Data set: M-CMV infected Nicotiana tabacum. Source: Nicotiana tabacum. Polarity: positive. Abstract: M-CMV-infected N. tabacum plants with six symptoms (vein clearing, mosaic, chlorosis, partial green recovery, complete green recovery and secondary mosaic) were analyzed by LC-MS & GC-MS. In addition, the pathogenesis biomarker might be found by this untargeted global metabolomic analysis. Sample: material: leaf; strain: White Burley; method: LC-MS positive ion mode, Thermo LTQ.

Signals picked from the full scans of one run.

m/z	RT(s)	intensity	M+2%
383.3	209	2.0e4	-
378.2	209	4.2e4	-
407.3	209	2.9e4	-
379.2	209	2.5e4	-
146.1	209	1.9e4	-
158.1	209	1.6e4	-
382.3	209	1.3e4	-
274.2	209	1.2e4	-
349.2	210	1.5e4	-
342.3	210	1.3e4	-
538.1	210	3.7e4	-
232.0	210	3.7e4	-
208.0	210	2.3e4	-
160.1	210	2.2e4	-
347.3	210	2.1e4	-
162.0	210	1.7e4	-
771.5	210	1.3e4	-
273.2	210	1.3e4	-
292.3	210	2.2e4	-
537.3	210	2.1e4	-
293.2	210	1.6e4	-
128.1	210	1.1e4	-
161.0	211	3.5e4	-
331.3	211	2.3e4	-
339.2	211	1.3e4	-
322.1	212	2.5e4	-
213.1	212	2.4e4	-
361.3	212	1.5e4	-
469.9	212	1.4e4	-
536.3	212	1.3e4	-
453.5	213	1.7e4	-
471.2	213	1.2e4	-
335.3	213	5.8e4	-
778.0	213	3.2e4	-
394.4	213	2.2e4	-
106.9	213	1.9e4	-
395.3	213	1.2e4	-
569.6	214	6.5e4	11
666.9	214	5.5e4	24
165.0	214	2.2e4	-
